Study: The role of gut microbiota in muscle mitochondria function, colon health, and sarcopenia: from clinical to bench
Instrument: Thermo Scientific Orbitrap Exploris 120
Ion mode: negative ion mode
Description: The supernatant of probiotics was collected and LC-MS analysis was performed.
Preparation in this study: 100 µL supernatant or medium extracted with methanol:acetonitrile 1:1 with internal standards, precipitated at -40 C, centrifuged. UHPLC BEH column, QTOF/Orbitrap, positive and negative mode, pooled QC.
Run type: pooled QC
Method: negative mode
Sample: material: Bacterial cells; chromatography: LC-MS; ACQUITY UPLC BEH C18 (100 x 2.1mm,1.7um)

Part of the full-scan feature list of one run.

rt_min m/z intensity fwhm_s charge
1.42 150.0 5.4e5 3 -
1.42 152.9 3.5e5 5 -
1.42 204.1 1.9e5 3 -
1.43 197.0 2.6e6 10 -
1.43 177.0 2.6e6 8 -
1.43 237.0 1.6e6 6 -
1.43 365.1 1.1e6 13 -
1.43 226.0 9.9e5 8 -
1.43 291.1 8.8e5 8 -
1.43 360.1 7.0e5 6 -
1.43 329.2 7.0e5 9 -
1.43 437.2 6.6e5 6 -
1.43 269.1 6.5e5 9 -
1.43 290.1 6.1e5 6 -
1.43 367.1 5.9e5 12 -
1.43 301.1 5.7e5 11 -
1.43 180.1 4.7e5 3 -
1.43 378.2 4.4e5 9 -
1.43 219.0 3.9e5 8 -
1.43 210.1 3.2e5 2 -
1.43 253.1 2.7e5 4 -
1.43 1017.5 2.6e5 5 -
1.43 507.2 2.5e5 5 -
1.44 422.1 6.6e5 6 -
1.44 392.2 4.4e5 13 -
1.44 254.1 2.8e5 5 -
1.46 157.0 5.2e5 8 -
1.46 373.1 3.0e5 11 -
1.47 326.1 2.6e6 5 -
1.47 358.1 2.1e6 7 1
1.47 394.1 1.8e6 6 -
1.47 414.1 1.1e6 6 -
1.47 328.1 9.1e5 4 -
1.47 228.0 7.3e5 9 -
1.47 262.1 6.9e5 14 -
1.47 250.9 6.8e5 7 -
1.47 357.0 6.6e5 7 -
1.47 342.2 5.8e5 8 -
1.47 396.1 5.3e5 7 -
1.47 528.3 5.0e5 10 -
1.47 544.3 4.4e5 6 -
1.47 293.1 3.6e5 9 -
1.47 412.2 3.5e5 18 -
1.47 340.2 2.9e5 7 -
1.49 168.1 2.7e6 3 -
1.49 234.1 1.5e6 9 -
1.49 75.5 1.5e6 5 -
1.49 271.2 1.4e6 9 -
1.49 266.1 1.2e6 5 -
1.49 541.2 8.7e5 5 -
1.49 140.0 7.2e5 9 -
1.49 108.9 7.0e5 15 -
1.49 146.0 6.7e5 9 -
1.49 429.1 6.4e5 3 -
1.49 231.0 6.3e5 11 -
1.49 295.1 5.5e5 10 -
1.49 166.0 5.5e5 6 -
1.49 96.9 4.6e5 13 -
1.49 110.9 4.4e5 12 -
1.49 246.1 4.3e5 7 -
1.49 76.0 3.8e5 6 -
1.49 221.1 3.2e5 7 -
1.49 79.0 2.8e5 8 -
1.50 242.0 2.2e6 5 -
1.50 270.1 1.2e6 3 -
1.50 217.0 1.1e6 5 -
1.50 286.1 7.9e5 4 -
1.50 979.3 6.0e5 10 -
1.50 297.0 5.1e5 3 -
1.50 324.1 4.6e5 9 -
1.50 289.1 4.3e5 9 -
1.50 125.0 3.9e5 3 -
1.51 322.1 1.2e6 5 -
1.51 944.0 4.6e5 5 -
1.52 301.1 1.6e6 5 -
1.52 229.0 1.6e6 7 -
1.52 945.0 6.6e5 9 1
1.52 785.0 4.0e5 8 -
1.52 1016.0 3.5e5 8 -
1.52 1051.4 3.3e5 9 -
1.52 838.6 2.9e5 3 -
1.52 885.4 2.4e5 3 -
1.52 1078.1 2.2e5 4 -
1.52 893.0 2.0e5 4 -
1.52 1107.0 1.8e5 7 -
1.53 980.7 4.9e5 10 -
1.53 694.7 4.4e5 7 -
1.53 1050.0 3.5e5 7 -
1.53 1015.3 3.0e5 8 -
1.53 982.7 3.0e5 8 -
1.53 925.0 1.8e5 3 -
1.53 870.7 1.6e5 5 -
1.53 785.6 1.6e5 4 -
1.54 978.7 3.7e5 9 -
1.54 835.3 2.5e5 2 -
1.55 335.1 5.8e5 8 -
1.55 946.0 4.8e5 7 1
1.55 1052.0 4.0e5 9 -
1.55 943.5 3.8e5 7 -
1.55 165.1 3.3e5 20 -
1.55 129.0 2.0e5 3 -
1.55 802.0 1.9e5 5 -
1.55 1035.0 1.9e5 5 -
1.55 876.0 1.5e5 6 -
1.55 766.7 1.4e5 5 -
1.55 947.4 1.2e5 7 -
1.55 1117.8 1.2e5 5 -
1.55 1051.5 1.0e5 5 -
1.56 982.0 4.0e5 9 -
1.56 942.6 2.5e5 7 -
1.56 730.6 2.3e5 6 -
1.56 783.0 2.2e5 7 -
1.56 1012.3 1.5e5 5 -
1.56 917.0 1.5e5 6 -
1.56 732.0 1.4e5 5 -
1.56 1076.5 1.1e5 4 -
1.56 979.0 1.1e5 5 -
1.56 930.2 1.0e5 5 -
1.56 894.0 9.4e4 4 -
1.57 944.0 4.6e5 6 -
1.57 838.7 3.4e5 5 -
1.57 265.1 3.2e5 6 -
1.57 931.7 1.8e5 5 -
1.57 1034.4 1.8e5 5 -
1.57 785.7 1.4e5 3 -
1.57 878.3 1.2e5 5 -
1.57 941.5 1.1e5 5 -
1.57 906.2 1.1e5 4 -
1.57 554.0 1.1e5 3 -
1.57 1186.5 1.0e5 4 -
1.57 931.0 9.8e4 5 -
1.57 641.0 9.5e4 5 -
1.57 1145.3 9.2e4 4 -
1.59 980.0 4.2e5 9 -
1.59 945.5 3.8e5 7 1
1.59 943.0 3.4e5 6 -
1.59 977.4 2.5e5 7 -
1.59 1018.0 2.4e5 7 -
1.59 1014.0 1.9e5 5 -
1.59 917.5 1.8e5 4 -
1.59 802.7 1.6e5 5 -
1.59 1018.7 1.6e5 6 -
1.59 692.7 1.4e5 5 -
1.59 1079.5 1.3e5 4 1
1.59 424.1 1.2e5 3 -
1.59 933.2 1.0e5 4 -
1.59 1076.0 9.7e4 5 -
1.59 677.0 9.7e4 5 -
1.60 836.7 3.0e5 5 -
1.60 1105.5 1.7e5 3 -
1.60 1053.0 1.6e5 7 -
1.60 840.6 1.4e5 3 -
1.60 918.9 1.3e5 5 -
1.60 676.3 1.1e5 6 -
1.60 981.7 1.1e5 5 -
1.60 1048.0 9.8e4 4 -
1.61 70.9 4.3e5 9 -
1.61 696.0 2.8e5 7 -
1.61 1017.3 2.3e5 7 -
1.61 784.3 1.8e5 7 -
1.61 931.3 1.8e5 7 -
1.61 730.0 1.7e5 6 -
1.61 765.3 1.6e5 7 -
1.61 1011.3 1.5e5 3 -
1.61 1010.7 1.4e5 5 1
1.61 1132.5 1.1e5 4 -
1.61 1144.8 1.1e5 4 -
1.61 976.7 1.0e5 5 -
1.61 768.7 9.0e4 4 -
1.62 838.0 5.8e5 9 -
1.62 981.3 5.0e5 7 -
1.62 944.5 4.6e5 7 -
1.62 840.0 3.7e5 9 -
1.62 839.3 3.4e5 7 -
1.62 356.2 3.2e5 3 -
1.62 696.7 3.0e5 7 -
1.62 1052.7 2.3e5 5 -
1.62 983.3 2.3e5 7 -
1.62 891.0 1.7e5 5 -
1.62 877.3 1.6e5 3 -
1.62 947.5 1.6e5 3 -
1.62 658.7 1.4e5 6 -
1.62 1064.8 1.2e5 5 -
1.62 1032.3 1.1e5 5 -
1.63 247.0 1.7e6 3 -
1.63 128.0 1.7e6 9 -
1.63 204.1 6.6e5 3 -
1.63 274.1 6.4e5 3 -
1.63 246.1 6.3e5 3 -
1.63 220.1 5.3e5 3 -
1.63 837.4 5.3e5 8 -
1.63 316.1 4.6e5 3 -
1.63 1016.7 4.4e5 3 -
1.63 102.0 4.2e5 9 -
1.63 125.0 4.1e5 4 -
1.63 163.0 3.3e5 9 -
1.63 150.1 3.2e5 3 -
1.63 928.3 3.1e5 2 -
1.63 837.0 3.0e5 7 -
1.63 176.0 2.9e5 3 -
